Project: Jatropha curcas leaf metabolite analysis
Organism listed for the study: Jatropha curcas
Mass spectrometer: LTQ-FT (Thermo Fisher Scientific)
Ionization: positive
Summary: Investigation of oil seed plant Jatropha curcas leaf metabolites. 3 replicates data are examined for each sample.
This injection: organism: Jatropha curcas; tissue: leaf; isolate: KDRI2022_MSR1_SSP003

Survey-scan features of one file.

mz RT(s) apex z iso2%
305.136 1038 4.2e3 - -
553.931 1040 4.5e3 - -
382.029 1040 4.2e3 - -
266.233 1040 3.8e3 - -
405.447 1040 3.6e3 - -
492.339 1040 2.8e3 - -
381.036 1046 7.3e3 - -
379.039 1048 1.8e4 - -
304.634 1048 6.5e3 - -
609.239 1048 3.2e3 1 -
608.775 1048 2.6e3 - -
822.410 1050 6.0e3 - -
541.281 1050 4.6e3 - -
309.004 1052 5.7e3 - -
405.196 1052 5.1e3 - -
311.001 1052 4.8e3 - -
816.942 1052 3.5e3 - -
511.142 1052 3.1e3 - -
1125.653 1052 2.9e3 - -
391.284 1052 2.7e3 - -
294.264 1052 2.6e3 - -
553.930 1053 6.2e3 - -
266.233 1053 4.8e3 - -
304.646 1053 3.1e3 - -
249.206 1055 6.7e3 - -
470.357 1055 5.0e3 - -
579.271 1055 3.1e3 - -
235.183 1057 6.7e3 - -
415.198 1057 3.0e3 - -
405.447 1058 3.8e3 - -
635.297 1058 3.3e3 - -
832.898 1058 2.8e3 - -
305.144 1065 3.7e3 - -
415.198 1065 2.7e3 - -
359.756 1065 2.7e3 - -
311.995 1068 1.3e4 - -
553.596 1068 1.1e4 - -
570.326 1068 6.0e3 - -
305.142 1068 4.9e3 - -
405.459 1068 3.9e3 - -
832.398 1068 3.4e3 - -
379.039 1070 1.8e4 - -
304.634 1070 6.9e3 - -
305.136 1070 4.5e3 - -
382.029 1070 3.8e3 - -
541.282 1070 3.6e3 - -
266.233 1070 3.5e3 - -
609.304 1070 3.3e3 - -
415.198 1070 2.9e3 - -
235.183 1073 7.6e3 - -
311.996 1075 7.5e3 1 -
379.039 1078 1.8e4 - -
311.001 1080 4.8e3 - -
392.154 1085 8.7e3 1 -
249.206 1086 7.6e3 - -
459.080 1086 7.3e3 - -
392.155 1088 2.1e4 1 -
397.100 1088 7.7e3 - -
1123.648 1088 7.4e3 - -
248.068 1088 6.3e3 - -
208.039 1088 5.9e3 - -
465.098 1088 5.7e3 - -
397.108 1088 5.3e3 - -
405.208 1088 5.0e3 2 -
392.145 1088 3.8e3 - -
304.634 1090 6.8e3 - -
309.004 1093 5.3e3 - -
382.029 1093 3.9e3 - -
304.641 1095 8.4e3 - -
415.198 1095 3.0e3 - -
271.189 1096 1.2e4 - -
249.207 1096 5.0e3 - -
405.459 1096 4.6e3 - -
821.893 1096 4.0e3 - -
380.022 1100 1.1e4 - -
405.207 1100 5.0e3 - -
311.001 1100 4.7e3 - -
829.390 1100 3.8e3 - -
641.271 1100 2.9e3 - -
612.291 1100 2.8e3 - -
379.039 1101 1.9e4 1 -
469.354 1101 1.6e4 1 -
540.947 1101 8.0e3 - -
553.931 1101 5.3e3 - -
405.196 1101 4.6e3 - -
382.029 1101 4.2e3 - -
272.191 1103 2.7e3 - -
812.421 1105 4.6e3 - -
304.634 1106 7.0e3 - -
309.004 1106 5.4e3 - -
311.001 1106 4.3e3 - -
405.447 1106 3.8e3 - -
541.282 1106 3.7e3 - -
415.448 1106 3.5e3 - -
739.240 1106 3.2e3 - -
319.136 1106 2.8e3 - -
570.827 1108 3.1e3 - -
271.188 1111 1.6e4 - -
311.995 1111 1.5e4 - -
304.641 1111 9.3e3 - -
309.004 1111 5.7e3 - -
305.136 1111 5.3e3 - -
415.198 1111 5.2e3 - -
405.459 1111 4.0e3 - -
382.029 1113 4.0e3 - -
296.971 1113 2.8e3 - -
266.233 1119 4.1e3 - -
272.191 1119 3.0e3 - -
540.947 1121 8.7e3 - -
359.752 1123 3.7e3 - -
379.039 1129 1.9e4 - -
405.208 1129 5.3e3 - -
208.039 1129 5.2e3 - -
311.001 1129 4.4e3 - -
635.297 1129 3.0e3 - -
818.915 1129 2.9e3 - -
271.188 1131 1.5e4 - -
304.641 1131 9.4e3 - -
511.143 1131 6.6e3 - -
810.439 1131 5.8e3 - -
415.449 1131 5.7e3 - -
266.233 1131 4.3e3 - -
626.279 1131 3.6e3 - -
562.342 1131 3.0e3 - -
844.459 1131 2.7e3 - -
506.187 1133 6.2e3 - -
742.698 1133 3.3e3 - -
612.290 1133 3.1e3 - -
249.206 1134 6.4e3 - -
382.029 1134 5.5e3 1 -
415.198 1134 3.4e3 - -
818.413 1134 3.0e3 - -
551.352 1136 3.3e3 - -
819.987 1136 3.1e3 - -
236.184 1138 1.2e4 - -
1123.648 1138 6.1e3 - -
309.004 1138 5.6e3 - -
405.208 1138 5.5e3 - -
405.459 1138 4.1e3 - -
405.447 1138 4.0e3 - -
832.398 1138 3.1e3 - -
381.036 1139 8.0e3 - -
405.196 1139 4.7e3 - -
541.282 1141 4.1e3 - -
553.596 1143 1.2e4 - -
540.613 1143 1.1e4 - -
470.357 1143 6.5e3 - -
632.266 1143 3.7e3 - -
235.183 1144 8.4e3 - -
304.634 1144 7.4e3 - -
305.142 1144 5.8e3 - -
609.304 1144 3.6e3 - -
405.196 1154 4.8e3 - -
811.903 1154 3.8e3 - -
266.233 1154 3.6e3 - -
379.039 1156 1.9e4 - -
249.206 1156 6.0e3 - -
311.001 1156 4.8e3 - -
415.449 1156 3.1e3 - -
309.004 1158 5.5e3 - -
305.136 1158 4.5e3 - -
236.184 1159 1.3e4 - -
304.641 1159 9.3e3 - -
540.947 1159 7.3e3 3 -
323.074 1159 6.6e3 - -
570.325 1159 4.8e3 - -
405.447 1159 4.5e3 - -
491.336 1161 6.1e3 - -
405.458 1161 3.8e3 - -
608.267 1164 3.4e3 - -
743.033 1166 3.5e3 - -
818.414 1167 3.0e3 - -
741.203 1167 2.6e3 - -
379.039 1176 2.0e4 - -
307.994 1176 1.5e4 - -
249.206 1176 7.2e3 - -
311.001 1176 5.6e3 - -
570.325 1176 5.5e3 - -
821.392 1176 5.5e3 - -
405.447 1176 5.1e3 - -
821.362 1176 4.0e3 - -
611.278 1176 3.0e3 - -
812.977 1176 2.8e3 - -
469.354 1177 1.8e4 1 -
304.641 1177 1.1e4 - -
304.634 1177 8.1e3 2 -
405.208 1177 5.4e3 2 -
612.209 1177 5.2e3 - -
405.196 1177 5.0e3 2 -
415.449 1177 3.3e3 - -
405.459 1179 5.0e3 - -
739.239 1179 2.7e3 - -
553.930 1181 4.7e3 - -
415.198 1181 4.6e3 - -
382.029 1181 4.5e3 - -
822.911 1181 2.7e3 - -
208.039 1182 5.0e3 - -
304.641 1187 8.5e3 - -
381.036 1187 7.7e3 - -
305.142 1187 5.7e3 - -
470.357 1187 5.4e3 - -
271.189 1189 1.5e4 - -
311.001 1194 6.4e3 - -
541.282 1194 5.8e3 - -
405.208 1194 5.3e3 - -
812.421 1194 4.1e3 - -
539.598 1199 3.0e3 - -
359.751 1199 2.8e3 - -
843.456 1200 4.6e3 - -
266.233 1200 4.2e3 - -
832.899 1204 2.8e3 - -
309.004 1205 5.0e3 - -
304.635 1207 5.5e3 - -
379.039 1209 1.8e4 - -
540.947 1209 5.9e3 - -
405.196 1209 4.7e3 - -
382.029 1209 4.3e3 - -
405.459 1209 4.3e3 - -
405.447 1210 3.1e3 - -
405.206 1214 4.5e3 - -
311.001 1215 5.0e3 - -
266.233 1217 3.4e3 - -
405.459 1218 4.6e3 - -
305.136 1218 4.5e3 - -
304.641 1222 1.0e4 - -
491.336 1222 7.1e3 - -
470.357 1222 5.6e3 - -
309.004 1222 5.1e3 - -
415.198 1222 4.9e3 - -
1103.704 1222 3.7e3 - -
405.447 1222 3.4e3 - -
415.449 1222 2.9e3 - -
813.995 1225 2.7e3 - -
311.995 1226 1.3e4 - -
235.183 1226 8.8e3 - -
382.029 1226 4.2e3 - -
304.645 1226 4.2e3 - -
492.339 1226 3.1e3 - -
380.042 1226 2.9e3 - -
635.296 1226 2.6e3 - -
381.036 1228 8.8e3 - -
540.947 1228 8.3e3 - -
304.634 1228 7.8e3 - -
305.142 1228 5.8e3 - -
553.931 1228 5.4e3 - -
608.275 1228 3.2e3 - -
596.155 1233 1.2e4 1 -
405.208 1235 5.8e3 - -
405.447 1235 3.8e3 - -
491.335 1236 5.7e3 - -
382.029 1236 4.7e3 - -
626.279 1236 3.6e3 - -
469.354 1238 1.8e4 1 -
324.207 1238 2.6e3 - -
236.184 1240 1.3e4 - -
208.039 1240 8.5e3 - -
305.136 1240 5.9e3 - -
405.208 1240 4.7e3 - -
541.282 1240 3.6e3 - -
296.971 1240 3.4e3 - -
359.756 1240 3.1e3 - -
469.339 1240 2.8e3 - -
309.004 1241 6.3e3 - -
311.001 1241 4.7e3 - -
611.278 1241 3.2e3 - -
539.636 1243 3.7e3 - -
304.635 1248 5.0e3 - -
596.155 1249 1.3e4 - -
309.004 1249 5.2e3 - -
811.906 1249 4.4e3 - -
382.029 1249 4.1e3 - -
415.449 1249 3.0e3 - -
743.033 1249 2.7e3 - -
304.641 1251 8.9e3 2 -
249.206 1251 7.3e3 - -
311.001 1251 6.1e3 - -
820.980 1251 4.4e3 - -
266.233 1251 4.1e3 - -
359.754 1251 3.0e3 - -
203.096 1251 2.7e3 - -
541.281 1256 4.0e3 - -
236.184 1257 1.6e4 - -
309.004 1257 3.9e3 - -
205.097 1257 3.3e3 - -
272.191 1257 2.8e3 - -
382.029 1259 3.8e3 - -
612.290 1260 3.4e3 - -
540.947 1264 8.6e3 - -
266.232 1265 4.0e3 - -
298.189 1265 3.1e3 - -
519.216 1267 5.4e3 - -
249.206 1269 7.3e3 - -
309.004 1269 5.9e3 - -
415.448 1269 2.8e3 - -
1123.648 1270 8.5e3 - -
304.634 1270 7.8e3 - -
305.135 1270 5.9e3 - -
405.459 1270 4.8e3 - -
311.988 1270 4.6e3 - -
821.893 1270 4.3e3 - -
311.001 1270 4.3e3 - -
359.757 1270 3.5e3 - -
359.749 1270 3.4e3 - -
324.207 1270 3.2e3 - -
1103.703 1272 4.8e3 - -
266.233 1272 4.7e3 - -
541.281 1272 3.9e3 - -
272.191 1272 2.6e3 - -
757.198 1273 4.1e3 - -
818.915 1273 2.8e3 - -
305.142 1275 5.3e3 - -
382.029 1275 5.2e3 - -
469.354 1277 1.8e4 - -
311.995 1280 1.7e4 - -
625.276 1280 1.5e4 - -
540.613 1280 1.3e4 - -
304.641 1280 1.2e4 - -
304.635 1280 9.0e3 2 -
553.931 1280 8.0e3 - -
822.410 1280 7.4e3 - -
249.206 1280 7.0e3 - -
454.142 1280 6.6e3 - -
405.196 1280 5.4e3 - -
405.447 1280 4.8e3 - -
832.398 1280 4.0e3 - -
1123.725 1280 3.2e3 - -
609.236 1280 3.2e3 - -
821.362 1280 3.1e3 - -
324.207 1280 2.6e3 - -
470.357 1281 6.9e3 - -
1124.650 1281 6.1e3 - -
405.208 1281 5.5e3 2 -
405.459 1281 4.6e3 - -
562.342 1281 3.2e3 - -
553.253 1281 2.9e3 3 -
491.336 1283 7.0e3 - -
537.092 1283 6.8e3 - -
453.125 1283 6.6e3 - -
470.166 1283 5.4e3 - -
605.080 1283 3.7e3 - -
475.121 1283 3.6e3 - -
609.305 1283 3.1e3 - -
540.947 1285 9.3e3 - -
453.135 1285 6.7e3 - -
579.270 1285 3.6e3 - -
391.284 1286 3.0e3 - -
235.183 1290 8.9e3 - -
415.198 1291 4.9e3 - -
382.029 1291 4.4e3 - -
266.233 1291 4.3e3 - -
229.141 1295 2.6e3 - -
539.598 1296 3.5e3 - -
541.282 1298 5.0e3 - -
812.423 1298 3.0e3 - -
832.899 1298 2.8e3 - -
816.986 1300 1.8e4 - -
271.188 1300 1.7e4 1 -
304.634 1300 7.7e3 - -
815.993 1300 6.3e3 - -
382.029 1300 5.6e3 - -
405.208 1300 5.4e3 - -
266.233 1300 4.7e3 - -
818.984 1301 9.6e3 - -
331.103 1301 3.4e3 - -
311.988 1303 3.6e3 - -
467.189 1304 1.2e4 1 -
305.144 1304 4.2e3 - -
462.234 1306 8.8e3 - -
405.459 1306 4.6e3 - -
529.159 1306 4.0e3 - -
359.756 1306 3.4e3 - -
269.809 1306 2.6e3 - -
249.206 1311 7.6e3 - -
309.004 1311 5.4e3 - -
541.282 1311 4.2e3 - -
296.971 1311 2.8e3 - -
491.336 1312 6.0e3 - -
622.146 1314 6.1e3 - -
470.357 1314 4.1e3 - -
599.137 1314 3.3e3 - -
271.188 1316 1.7e4 - -
208.039 1316 5.9e3 - -
581.150 1316 4.7e3 - -
579.128 1317 1.7e4 1 -
370.592 1317 9.7e3 - -
621.117 1317 3.5e3 - -
415.448 1317 3.2e3 - -
601.132 1319 1.8e4 1 -
579.141 1319 1.2e4 1 -
289.575 1319 4.7e3 - -
601.108 1319 3.5e3 - -
359.752 1319 3.3e3 - -
600.164 1320 6.7e3 - -
669.120 1320 3.3e3 - -
304.634 1322 7.0e3 - -
309.004 1322 6.1e3 - -
405.208 1322 6.0e3 2 -
821.893 1322 3.3e3 - -
305.144 1323 3.9e3 - -
539.599 1323 3.2e3 - -
